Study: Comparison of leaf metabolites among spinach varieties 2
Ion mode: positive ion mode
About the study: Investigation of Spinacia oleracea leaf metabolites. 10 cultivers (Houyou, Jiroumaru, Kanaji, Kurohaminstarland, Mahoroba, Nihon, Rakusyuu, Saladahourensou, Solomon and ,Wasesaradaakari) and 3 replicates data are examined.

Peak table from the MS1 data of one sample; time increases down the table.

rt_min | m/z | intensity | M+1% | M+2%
19.65 | 602.698 | 2.5e4 | - | -
19.65 | 368.559 | 1.5e4 | - | -
19.65 | 327.692 | 1.4e4 | - | -
19.65 | 376.033 | 1.1e4 | - | -
19.68 | 988.469 | 1.9e4 | - | -
19.68 | 539.594 | 1.7e4 | - | -
19.68 | 609.038 | 1.5e4 | - | -
19.68 | 179.869 | 1.2e4 | - | -
19.71 | 691.022 | 3.6e4 | - | -
19.71 | 541.282 | 2.7e4 | - | -
19.71 | 551.352 | 1.4e4 | - | -
19.71 | 394.867 | 1.2e4 | - | -
19.75 | 394.873 | 3.1e4 | - | -
19.75 | 552.818 | 3.1e4 | - | -
19.75 | 368.550 | 2.2e4 | - | -
19.75 | 460.685 | 2.1e4 | - | -
19.75 | 345.516 | 1.6e4 | - | -
19.78 | 307.122 | 2.0e4 | - | -
19.78 | 368.544 | 1.3e4 | - | -
19.81 | 1382.000 | 2.8e4 | - | -
19.81 | 359.740 | 1.8e4 | - | -
19.84 | 552.845 | 1.6e4 | - | -
19.84 | 502.588 | 1.4e4 | - | -
19.84 | 179.868 | 1.4e4 | - | -
19.84 | 376.033 | 1.1e4 | - | -
19.88 | 988.969 | 1.1e4 | - | -
19.91 | 492.202 | 2.7e4 | 25 | -
19.91 | 307.122 | 1.7e4 | - | -
19.91 | 1124.679 | 1.2e4 | - | -
19.91 | 570.219 | 1.2e4 | - | -
19.94 | 236.184 | 2.1e4 | - | -
19.94 | 1146.750 | 1.3e4 | - | -
19.94 | 327.678 | 1.1e4 | - | -
19.97 | 789.739 | 3.6e4 | - | -
19.97 | 425.256 | 2.5e4 | - | -
20.00 | 1127.307 | 2.6e4 | - | -
20.03 | 595.309 | 1.8e4 | - | -
20.03 | 539.582 | 1.4e4 | - | -
20.06 | 595.478 | 3.3e4 | - | -
20.06 | 892.710 | 3.1e4 | - | -
20.06 | 394.874 | 3.0e4 | - | -
20.06 | 649.245 | 2.7e4 | - | -
20.06 | 503.250 | 2.6e4 | - | -
20.06 | 460.684 | 2.6e4 | - | -
20.06 | 907.132 | 2.5e4 | - | -
20.06 | 921.337 | 2.4e4 | - | -
20.06 | 595.394 | 2.3e4 | - | -
20.06 | 539.597 | 2.2e4 | - | -
20.06 | 502.557 | 1.8e4 | - | -
20.06 | 552.807 | 1.8e4 | - | -
20.06 | 714.770 | 1.7e4 | - | -
20.06 | 502.549 | 1.5e4 | - | -
20.06 | 345.516 | 1.4e4 | - | -
20.06 | 793.965 | 1.3e4 | - | -
20.06 | 368.545 | 1.3e4 | - | -
20.06 | 325.192 | 1.1e4 | - | -
20.09 | 793.855 | 3.6e4 | - | -
20.09 | 793.410 | 3.2e4 | 89 | -
20.09 | 1381.986 | 2.9e4 | - | -
20.09 | 892.835 | 2.9e4 | - | -
20.09 | 714.469 | 2.8e4 | - | -
20.09 | 502.565 | 2.7e4 | - | -
20.09 | 425.249 | 2.6e4 | - | -
20.09 | 269.804 | 2.2e4 | - | -
20.09 | 460.687 | 2.1e4 | - | -
20.09 | 359.733 | 1.9e4 | - | -
20.09 | 539.605 | 1.8e4 | - | -
20.09 | 215.844 | 1.6e4 | - | -
20.09 | 154.174 | 1.4e4 | - | -
20.12 | 892.457 | 2.1e4 | 89 | -
20.12 | 812.417 | 2.0e4 | - | -
20.12 | 595.809 | 1.6e4 | - | -
20.12 | 609.266 | 1.5e4 | - | -
20.12 | 269.797 | 1.2e4 | - | -
20.12 | 269.807 | 1.2e4 | - | -
20.12 | 249.207 | 1.0e4 | - | -
20.15 | 892.585 | 2.7e4 | - | -
20.15 | 714.070 | 2.7e4 | - | -
20.15 | 595.560 | 1.3e4 | - | -
20.15 | 1020.240 | 1.2e4 | - | -
20.18 | 649.610 | 3.6e4 | - | -
20.21 | 874.368 | 2.6e4 | - | -
20.21 | 691.042 | 2.5e4 | - | -
20.21 | 614.265 | 2.2e4 | - | -
20.21 | 502.595 | 1.1e4 | - | -
20.28 | 614.224 | 2.5e4 | - | -
20.28 | 691.001 | 2.2e4 | - | -
20.28 | 789.707 | 2.0e4 | - | -
20.28 | 327.688 | 1.3e4 | - | -
20.28 | 266.233 | 1.2e4 | - | -
20.28 | 614.206 | 1.2e4 | - | -
20.31 | 394.877 | 3.1e4 | - | -
20.31 | 198.186 | 1.2e4 | - | -
20.31 | 345.520 | 1.1e4 | - | -
20.34 | 552.825 | 3.6e4 | - | -
20.34 | 1105.620 | 2.7e4 | - | -
20.34 | 610.272 | 2.6e4 | - | -
20.34 | 425.254 | 2.4e4 | - | -
20.34 | 368.554 | 2.0e4 | - | -
20.38 | 921.354 | 2.8e4 | - | -
